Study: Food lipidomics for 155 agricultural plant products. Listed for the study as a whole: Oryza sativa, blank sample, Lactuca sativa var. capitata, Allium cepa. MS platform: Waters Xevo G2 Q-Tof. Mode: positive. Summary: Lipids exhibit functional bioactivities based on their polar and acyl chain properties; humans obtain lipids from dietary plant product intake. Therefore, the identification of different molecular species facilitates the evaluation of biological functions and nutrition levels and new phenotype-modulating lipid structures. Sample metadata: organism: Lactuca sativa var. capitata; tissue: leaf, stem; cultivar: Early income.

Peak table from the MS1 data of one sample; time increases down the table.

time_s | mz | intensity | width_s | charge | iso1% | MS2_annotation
203 | 595.475 | 1.2e4 | 17 | - | - |
203 | 755.522 | 8.0e3 | 6 | - | - |
203 | 322.269 | 1.8e3 | 10 | - | - |
206 | 419.316 | 1.1e4 | 11 | 1 | 27 |
208 | 551.423 | 3.2e5 | 9 | 1 | 43 |
208 | 568.425 | 6.3e4 | 12 | - | - |
208 | 569.430 | 4.5e4 | 9 | 1 | 29 |
208 | 567.418 | 1.2e4 | 9 | - | - |
208 | 345.258 | 5.0e3 | 17 | - | - |
208 | 740.523 | 4.5e3 | 24 | - | - |
208 | 175.148 | 3.3e3 | 8 | - | - |
208 | 429.318 | 3.2e3 | 9 | - | - |
208 | 413.799 | 2.1e3 | 11 | - | - |
210 | 834.536 | 1.1e5 | 8 | 1 | 48 |
210 | 724.487 | 1.4e4 | 8 | - | - | C40H71NO8P+
210 | 533.413 | 1.2e4 | 8 | 1 | 40 |
210 | 776.533 | 7.2e3 | 17 | - | - |
210 | 785.545 | 3.8e3 | 14 | 1 | 26 |
212 | 956.616 | 1.9e5 | 11 | - | - |
212 | 760.509 | 9.3e4 | 6 | 1 | 46 |
212 | 571.471 | 6.3e4 | 6 | 1 | 39 |
212 | 613.481 | 4.7e4 | 11 | - | - |
212 | 744.487 | 2.3e4 | 6 | - | - |
212 | 335.259 | 3.1e3 | 10 | - | - |
214 | 1521.012 | 4.1e3 | 11 | - | - |
214 | 752.519 | 2.3e3 | 8 | - | - |
216 | 778.535 | 3.1e5 | 9 | 1 | 52 | PC 36:6, C44H76NO8P [M+H]+
216 | 1523.027 | 1.0e4 | 7 | - | - |
216 | 1525.030 | 4.2e3 | 7 | - | - |
216 | 791.545 | 1.7e3 | 17 | - | - |
218 | 1487.007 | 8.5e3 | 7 | - | - |
221 | 551.423 | 1.1e5 | 9 | 1 | 43 |
221 | 836.550 | 1.1e5 | 11 | 1 | 45 |
221 | 726.503 | 7.1e4 | 9 | 1 | 46 | C40H73NO8P+
221 | 766.539 | 1.5e4 | 9 | - | - |
221 | 597.484 | 1.5e4 | 11 | 1 | 50 |
221 | 767.537 | 1.4e4 | 11 | - | - |
221 | 709.478 | 1.4e4 | 9 | - | - |
221 | 788.539 | 4.4e3 | 7 | - | - |
221 | 1470.994 | 3.4e3 | 7 | - | - |
